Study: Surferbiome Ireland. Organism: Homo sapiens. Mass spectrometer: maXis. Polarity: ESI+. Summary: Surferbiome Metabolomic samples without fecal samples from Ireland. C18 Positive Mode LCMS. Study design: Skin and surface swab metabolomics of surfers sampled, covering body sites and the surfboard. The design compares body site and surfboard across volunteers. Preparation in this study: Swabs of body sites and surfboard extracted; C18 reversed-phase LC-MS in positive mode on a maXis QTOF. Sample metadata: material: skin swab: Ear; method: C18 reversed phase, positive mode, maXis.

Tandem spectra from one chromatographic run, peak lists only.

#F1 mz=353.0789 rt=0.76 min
113.969	25
115.964	19
166.105	20
176.026	22
229.051	18
266.909	20
327.213	17
328.167	22
334.811	18
335.816	17
336.823	22
344.416	21
351.219	17
353.078	100

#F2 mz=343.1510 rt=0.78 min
98.988	10
105.035	25
133.104	10
135.097	10
157.082	9
163.075	100
164.078	19
167.062	9
172.993	11
181.096	10
183.101	18
184.110	9
272.095	11
282.027	9

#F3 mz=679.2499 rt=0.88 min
147.934	3
180.933	3
185.085	4
229.030	3
252.997	3
337.104	54
338.109	15
346.157	3
363.172	3
365.136	100
366.138	24
367.149	4
457.212	3
617.358	3

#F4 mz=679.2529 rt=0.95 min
138.031	4
139.070	3
149.058	4
279.031	4
283.029	4
327.940	4
337.105	58
338.106	14
340.179	3
365.136	100
365.200	4
366.141	27
367.143	6
371.103	4

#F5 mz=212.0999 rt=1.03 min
86.060	4
89.057	4
97.051	4
97.923	5
105.034	22
106.036	4
123.078	8
132.051	4
149.060	100
150.062	11
153.047	4
167.093	4
171.100	4
191.033	4

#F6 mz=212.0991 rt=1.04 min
89.058	4
97.071	5
105.034	61
119.086	4
125.062	5
149.059	100
150.064	19
151.038	6
181.083	5
184.034	5
193.016	4
195.064	7
195.103	6
195.139	6

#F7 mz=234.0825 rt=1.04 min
86.097	28
97.069	24
136.072	25
174.119	21
179.008	27
181.086	31
181.120	31
185.123	16
190.204	29
199.099	85
202.088	36
216.098	16
217.029	51
234.084	100

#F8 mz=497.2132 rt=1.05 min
87.046	12
133.046	12
153.055	14
156.028	13
157.080	12
281.110	12
292.086	14
296.999	13
318.122	17
337.103	100
338.113	32
339.115	19
365.139	25
365.198	12

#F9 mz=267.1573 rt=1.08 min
84.079	40
97.067	47
108.057	42
109.102	42
125.096	44
132.109	41
132.131	42
133.089	42
139.995	61
151.114	38
185.118	39
233.194	40
246.199	49
267.158	100

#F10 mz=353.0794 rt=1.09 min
102.051	49
114.094	47
117.099	44
141.089	44
166.086	48
188.066	48
195.058	100
209.116	46
219.051	50
233.085	60
239.006	41
252.979	44
332.150	44
351.212	49

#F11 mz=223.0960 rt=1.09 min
120.083	29
129.057	27
141.959	32
148.053	34
159.969	28
163.038	28
183.146	23
187.141	30
205.060	24
209.099	27
209.148	26
216.985	27
221.053	25
223.094	100

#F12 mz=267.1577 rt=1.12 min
111.078	53
115.964	58
151.111	56
152.071	48
171.115	55
172.899	62
183.027	55
189.123	51
201.077	53
207.063	100
213.102	55
227.234	50
228.029	51
249.144	92

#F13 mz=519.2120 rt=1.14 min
146.059	18
159.090	15
188.071	58
188.806	19
189.074	21
200.874	14
205.096	100
205.133	20
206.102	26
225.076	14
233.072	13
307.155	17
337.108	34
365.195	16

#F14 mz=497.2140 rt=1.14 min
149.056	8
181.078	7
183.097	7
185.081	13
186.082	7
204.969	7
257.122	7
284.996	7
336.151	7
337.019	7
337.105	100
338.108	27
349.162	7
479.208	7

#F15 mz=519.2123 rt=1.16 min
105.030	24
107.053	23
142.979	18
185.082	20
188.070	100
189.069	26
205.096	47
206.098	30
249.011	18
255.127	17
271.071	19
283.026	18
337.104	17
450.188	20

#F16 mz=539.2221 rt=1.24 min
79.958	20
149.060	18
210.236	17
221.118	17
225.064	15
225.111	36
225.142	18
279.047	19
315.126	18
316.126	16
334.095	20
337.104	100
338.113	43
339.036	16

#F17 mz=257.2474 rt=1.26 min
101.059	31
103.052	28
103.078	34
105.035	32
111.076	29
155.069	29
160.988	31
163.075	100
163.108	36
168.115	34
175.064	34
202.962	29
239.131	31
257.250	54

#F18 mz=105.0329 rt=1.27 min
104.045	24
104.847	13
105.006	21
105.034	100
105.073	19

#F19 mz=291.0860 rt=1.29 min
105.037	71
113.073	67
123.047	66
123.118	50
132.100	54
139.042	100
162.057	57
199.014	71
207.137	54
232.030	70
252.097	57
255.143	59
263.075	53
291.083	50

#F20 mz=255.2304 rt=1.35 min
89.057	21
99.047	22
105.032	20
109.074	29
115.099	20
117.086	23
149.056	26
163.073	100
164.085	21
237.111	21
239.019	19
239.080	21
239.141	35
240.129	25

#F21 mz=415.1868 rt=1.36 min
159.089	17
163.076	18
188.070	84
188.097	24
194.971	16
205.098	100
206.090	18
233.078	21
234.084	16
279.107	16
339.120	17
341.137	18
348.111	18
356.086	16

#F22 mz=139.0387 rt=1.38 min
93.030	46
97.069	25
98.069	35
102.969	19
111.043	20
112.036	22
115.968	17
116.003	23
119.936	21
120.047	25
121.064	21
134.949	18
139.041	100

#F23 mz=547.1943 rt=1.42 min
146.819	2
159.923	3
188.068	4
191.137	2
205.097	6
227.088	2
233.079	11
234.081	5
235.102	3
291.024	2
337.105	100
337.209	3
338.108	20
339.113	3

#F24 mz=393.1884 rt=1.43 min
118.089	16
174.037	15
179.064	20
181.084	13
183.099	13
196.127	13
205.101	25
233.080	100
235.129	15
247.045	13
323.008	12
328.163	14
340.106	14
377.334	13

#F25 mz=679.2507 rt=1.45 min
243.100	4
245.089	3
257.134	3
290.065	3
335.306	3
337.105	57
338.107	14
347.022	3
365.137	100
365.194	3
366.140	15
367.139	4
367.166	5
454.043	4

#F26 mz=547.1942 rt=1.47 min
125.098	3
132.884	3
188.071	3
194.893	3
205.096	2
211.093	2
233.079	12
234.082	5
252.817	3
337.105	100
338.107	28
339.114	4
340.113	2
389.048	3

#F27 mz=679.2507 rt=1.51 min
149.056	3
167.069	3
258.261	3
300.880	3
312.928	3
321.842	3
333.151	3
337.105	47
338.108	8
343.150	3
365.136	100
365.244	3
366.139	21
367.149	4

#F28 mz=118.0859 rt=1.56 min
77.976	15
98.958	15
109.043	21
118.085	100

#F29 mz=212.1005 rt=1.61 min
89.057	5
95.086	6
99.042	5
105.033	35
106.038	9
106.052	6
109.099	6
123.041	7
123.082	5
148.845	5
149.060	100
150.063	12
184.059	5
195.100	5

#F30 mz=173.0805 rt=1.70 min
84.893	26
93.069	22
95.084	28
109.063	23
113.096	22
114.088	22
127.075	22
137.058	42
138.066	24
139.076	41
155.074	45
155.104	39
157.087	23
173.079	100

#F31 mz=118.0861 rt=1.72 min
82.979	15
118.085	100

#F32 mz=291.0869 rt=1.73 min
121.062	55
123.045	100
132.094	61
139.037	53
141.088	56
147.046	62
162.011	57
207.831	52
218.105	76
227.049	53
227.127	52
239.129	82
289.176	56
291.088	78

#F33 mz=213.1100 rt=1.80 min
105.033	32
106.035	30
109.066	32
111.120	35
122.059	30
132.851	31
135.041	33
149.062	37
150.063	100
153.053	31
170.127	29
192.056	30
195.065	30
195.101	54

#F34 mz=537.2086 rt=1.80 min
102.059	7
157.085	8
190.108	8
195.062	8
223.094	7
225.108	25
268.145	7
311.053	9
313.090	7
321.050	8
337.104	100
338.106	20
366.134	12
522.033	8

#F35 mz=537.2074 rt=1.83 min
123.043	5
136.083	7
195.059	6
199.064	9
225.108	20
225.160	6
281.100	5
323.112	5
337.104	100
338.109	18
339.677	5
365.145	10
366.133	13
381.203	7

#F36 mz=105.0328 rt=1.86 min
94.331	23
105.033	100

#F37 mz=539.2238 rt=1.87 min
115.111	10
173.014	8
185.089	10
225.019	10
225.108	26
229.084	9
315.038	8
337.107	100
337.154	8
338.106	56
339.110	23
350.109	9
365.145	8
465.539	8

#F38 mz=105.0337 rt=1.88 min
90.014	46
105.034	100

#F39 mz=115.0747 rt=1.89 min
96.081	26
97.064	80
115.074	100

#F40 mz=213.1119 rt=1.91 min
107.047	40
123.083	24
135.079	49
137.098	23
149.058	46
150.067	44
155.067	35
160.066	25
165.056	27
180.049	29
191.063	27
195.074	25
195.100	51
213.109	100

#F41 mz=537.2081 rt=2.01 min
185.120	6
187.097	6
223.091	10
225.111	17
244.054	7
267.125	9
281.140	9
306.783	7
335.159	6
337.106	100
338.110	28
339.112	6
364.116	6
365.132	7

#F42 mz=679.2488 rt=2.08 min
139.035	6
149.061	5
163.081	4
190.064	5
265.124	5
279.758	4
291.080	6
337.105	67
338.110	11
365.136	100
366.137	39
367.139	5
529.170	4
593.525	4

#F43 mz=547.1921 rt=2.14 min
163.077	12
202.068	7
225.070	7
233.083	7
235.091	7
283.151	11
303.101	9
337.106	100
338.111	16
339.105	8
361.164	7
365.202	7
383.185	7
385.112	8

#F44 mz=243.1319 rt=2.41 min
99.044	76
101.060	55
109.103	44
127.082	37
127.113	45
132.103	91
149.096	89
161.094	40
197.122	80
207.138	100
209.116	67
225.115	52
225.149	61
243.135	97

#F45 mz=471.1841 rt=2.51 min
177.074	6
181.052	6
183.068	7
202.065	7
203.047	8
209.081	7
210.101	6
225.081	10
234.090	9
259.074	9
261.110	9
283.148	14
469.191	7
471.184	100

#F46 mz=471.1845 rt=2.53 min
153.095	17
154.102	17
155.066	25
163.111	16
168.110	17
181.046	23
194.049	19
209.102	18
234.083	31
243.089	26
261.113	28
283.151	21
392.144	16
471.182	100

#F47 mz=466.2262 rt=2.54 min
163.076	22
167.069	26
181.083	24
193.085	18
195.098	17
211.075	24
213.115	28
228.137	27
253.064	17
257.083	16
267.115	16
277.118	18
281.136	46
287.149	100

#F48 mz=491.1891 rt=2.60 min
133.089	16
227.071	19
241.094	20
260.056	16
261.109	27
279.139	19
283.150	50
293.120	26
297.147	18
307.156	16
311.127	100
312.132	63
329.141	46
439.251	17

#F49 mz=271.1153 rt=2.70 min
115.079	31
149.061	59
157.087	44
159.077	47
219.104	54
235.137	60
237.114	43
247.028	39
253.104	42
253.126	31
253.148	35
253.173	31
255.123	46
271.112	100

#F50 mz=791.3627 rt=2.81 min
149.058	5
161.097	5
211.075	32
212.079	4
225.091	18
237.091	11
241.087	7
279.138	100
280.141	29
297.149	43
298.150	11
313.153	4
315.159	69
316.164	8

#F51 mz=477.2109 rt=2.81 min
199.075	12
211.077	53
212.079	11
225.092	26
233.081	12
237.090	16
241.087	10
265.102	11
267.157	12
279.138	100
280.141	16
297.149	48
298.150	16
315.161	12

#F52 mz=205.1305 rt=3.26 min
119.048	12
121.095	10
127.076	11
141.089	10
143.105	13
146.933	12
151.075	10
159.075	11
171.099	9
173.061	12
187.097	10
189.114	32
195.054	15
205.133	100

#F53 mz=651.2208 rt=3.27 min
165.090	6
295.118	7
307.152	14
335.183	23
336.151	7
337.105	100
337.193	9
338.108	28
338.167	7
351.182	13
367.212	23
384.234	7
394.225	7
425.169	6

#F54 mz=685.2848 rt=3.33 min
149.059	18
211.093	20
237.090	63
253.085	15
277.120	14
295.133	100
296.137	16
297.144	14
313.144	64
314.146	12
325.202	11
326.198	10
367.209	10
384.232	15

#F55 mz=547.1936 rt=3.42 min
121.065	3
161.067	3
181.048	4
227.126	4
233.078	11
267.160	6
305.139	6
309.160	3
335.178	3
336.192	5
337.107	100
338.108	12
338.151	3
339.101	3

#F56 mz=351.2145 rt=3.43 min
85.068	5
109.987	5
135.082	5
135.116	8
203.107	5
253.144	6
253.182	5
270.043	5
311.124	5
332.229	5
333.168	7
333.210	7
349.161	11
351.214	100

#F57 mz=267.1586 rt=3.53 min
101.060	34
105.035	44
123.076	35
125.063	43
131.087	51
175.136	38
213.129	41
248.137	35
249.146	52
250.154	54
251.130	36
251.160	39
265.140	57
267.156	100

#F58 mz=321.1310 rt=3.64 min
88.982	10
95.097	10
117.058	10
125.063	10
125.093	11
145.110	11
165.123	12
183.103	11
184.078	11
212.960	12
221.748	10
241.116	10
303.104	11
321.131	100

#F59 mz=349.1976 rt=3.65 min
97.102	8
161.135	9
171.101	11
193.124	11
205.120	8
239.068	9
277.149	8
295.188	14
304.126	9
313.168	10
333.295	13
347.180	10
347.271	11
349.197	100

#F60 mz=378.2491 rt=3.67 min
83.048	41
89.058	33
107.049	44
115.048	33
159.084	35
183.100	39
185.085	36
209.149	49
243.161	34
265.179	35
343.211	100
344.238	38
360.186	36
378.252	42

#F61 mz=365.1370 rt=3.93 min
125.058	15
177.053	8
188.132	9
208.143	9
282.191	10
293.213	14
307.153	12
317.116	9
321.179	9
331.179	10
348.186	15
363.177	24
363.222	14
365.135	100

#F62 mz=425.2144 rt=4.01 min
109.063	35
123.080	36
141.058	23
143.108	27
163.075	23
183.102	27
199.112	22
266.111	23
374.203	28
391.251	24
423.161	23
423.201	66
423.266	22
425.215	100

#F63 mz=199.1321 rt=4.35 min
97.065	47
97.091	49
98.104	45
125.097	100
125.114	57
129.098	63
158.969	50
163.167	45
166.059	43
171.131	59
176.094	73
181.083	54
183.097	44
191.069	66

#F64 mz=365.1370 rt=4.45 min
99.080	11
101.056	11
109.064	11
125.107	10
129.093	12
149.058	12
151.075	19
185.082	11
223.139	16
237.020	16
331.185	10
348.252	13
363.214	15
365.136	100

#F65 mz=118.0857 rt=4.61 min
109.666	16
118.086	100

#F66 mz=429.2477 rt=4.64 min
167.104	53
185.077	54
193.124	52
194.170	57
207.138	56
223.133	54
251.161	59
377.265	73
393.256	60
395.245	61
395.279	57
411.199	57
411.235	96
429.248	100

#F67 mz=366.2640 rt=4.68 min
139.039	26
153.002	38
162.979	40
180.989	68
210.110	37
223.091	26
263.157	23
311.125	39
347.191	38
348.252	24
349.195	27
349.258	44
351.217	30
366.266	100

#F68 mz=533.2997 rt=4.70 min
121.104	32
227.128	32
249.149	41
277.178	30
335.182	40
337.106	44
383.200	30
387.201	30
477.299	28
497.278	36
513.277	30
515.293	49
531.286	48
533.306	100

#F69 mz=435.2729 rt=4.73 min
125.095	11
155.107	11
171.100	19
227.128	42
245.136	29
246.142	11
335.180	13
352.214	10
397.239	13
399.238	28
415.234	12
433.213	23
433.255	45
435.273	100

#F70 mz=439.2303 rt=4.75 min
151.080	24
154.055	13
162.979	16
177.082	15
211.110	18
231.119	13
235.174	14
247.095	16
319.183	13
357.163	14
419.219	15
421.250	18
437.228	16
439.229	100

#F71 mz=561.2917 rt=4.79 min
117.090	53
125.098	45
171.099	43
189.113	40
213.112	100
227.131	96
231.128	45
373.185	70
387.198	91
401.214	53
525.274	64
526.266	39
544.285	49
558.421	45

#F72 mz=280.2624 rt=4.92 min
105.035	32
123.119	27
149.063	28
149.092	31
151.121	25
155.103	25
158.977	25
161.138	33
197.139	26
243.212	25
262.253	30
263.197	30
267.172	32
280.262	100

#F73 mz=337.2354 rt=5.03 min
99.083	24
121.040	37
135.111	24
135.134	25
149.061	30
167.111	23
261.148	26
296.189	31
317.284	23
321.170	72
321.213	29
335.223	34
335.304	58
337.235	100

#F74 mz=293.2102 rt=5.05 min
74.927	48
97.098	47
99.085	61
109.100	47
114.947	51
125.135	52
141.091	52
147.121	54
163.113	91
165.133	52
211.206	62
257.213	61
277.215	99
293.212	100

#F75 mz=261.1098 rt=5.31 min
95.084	15
96.087	15
105.069	13
125.136	15
140.912	13
143.105	13
167.106	13
179.114	13
181.123	14
185.126	13
189.181	12
217.099	13
243.196	20
261.112	100

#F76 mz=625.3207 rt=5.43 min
149.059	20
171.107	17
211.059	26
227.131	18
293.206	15
335.215	20
337.106	41
338.112	18
604.321	17
622.318	21
623.314	23
623.363	26
623.392	25
625.325	100

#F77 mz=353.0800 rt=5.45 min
103.072	14
128.070	16
133.104	17
164.134	18
184.127	15
206.167	20
209.163	16
211.131	17
223.166	15
226.250	18
239.161	15
249.222	17
253.267	16
353.081	100

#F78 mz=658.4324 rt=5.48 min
149.060	10
227.126	19
278.285	7
308.295	61
309.298	15
326.305	17
344.318	100
345.319	28
346.324	8
397.226	8
415.237	7
451.232	9
469.244	12
639.336	10

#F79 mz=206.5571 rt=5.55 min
105.032	100
108.088	16
124.084	18
128.960	18
135.118	24
148.116	20
149.063	19
160.988	15
165.118	18
166.098	16
179.004	43
191.126	16
195.047	27
197.009	36

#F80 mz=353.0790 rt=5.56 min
89.899	28
97.028	28
97.100	29
135.083	28
172.045	34
173.155	28
189.128	29
231.222	30
233.155	29
235.019	29
279.197	30
337.242	28
351.215	44
353.081	100

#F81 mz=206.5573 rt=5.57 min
104.888	19
105.033	81
109.066	31
125.098	24
145.093	32
159.205	27
160.988	23
165.092	23
187.119	20
193.149	22
195.051	100
196.126	35
197.019	19
198.037	27

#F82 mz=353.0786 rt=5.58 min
95.088	48
119.087	45
133.108	40
143.101	45
175.033	47
203.089	42
287.202	41
311.130	40
317.201	41
326.017	49
337.315	45
349.199	40
351.278	41
353.081	100

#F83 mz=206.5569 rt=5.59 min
97.100	24
105.035	100
133.106	29
148.087	32
149.095	27
160.991	23
161.147	27
179.101	22
182.128	22
194.089	31
195.024	23
195.053	54
197.009	44
197.036	22

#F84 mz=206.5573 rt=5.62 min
93.074	42
103.058	28
105.032	100
106.033	30
133.104	28
147.116	28
163.149	31
179.002	20
187.108	21
189.161	33
195.043	23
196.119	32
197.010	35
204.056	35

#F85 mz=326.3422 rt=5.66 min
95.086	6
97.101	6
123.082	7
138.126	6
152.120	6
184.000	6
235.202	7
262.221	6
273.180	9
287.023	6
297.212	7
307.198	7
308.227	10
326.343	100

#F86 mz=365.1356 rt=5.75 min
109.063	10
121.099	11
164.057	13
193.163	10
208.163	11
223.130	11
235.083	10
249.148	14
260.181	10
272.196	11
275.205	11
297.218	11
307.271	10
365.133	100

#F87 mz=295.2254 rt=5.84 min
95.086	22
105.033	21
109.103	21
113.096	21
165.128	22
175.096	29
217.195	23
219.178	21
255.233	37
276.212	23
277.212	44
279.203	63
293.214	27
295.224	100

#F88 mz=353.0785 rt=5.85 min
121.098	37
123.123	36
152.117	41
159.004	38
168.105	38
189.183	38
243.144	40
245.223	44
261.218	41
280.197	38
293.206	53
335.235	41
348.208	40
351.121	100

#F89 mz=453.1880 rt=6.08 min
105.033	11
107.098	7
149.061	7
159.115	7
163.135	9
165.126	7
169.101	7
171.097	7
197.195	7
201.128	7
268.148	7
339.249	7
437.255	7
453.190	100

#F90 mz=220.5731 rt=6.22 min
105.033	100
113.122	17
160.994	18
163.077	92
163.101	18
164.080	13
165.128	19
178.997	17
191.091	14
197.012	26
198.014	14
203.152	17
209.065	63
215.021	28

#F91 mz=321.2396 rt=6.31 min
81.067	8
97.104	7
115.077	9
125.131	12
126.138	7
137.003	7
208.105	7
241.070	7
245.221	10
263.234	16
264.165	7
279.110	7
319.219	19
321.241	100
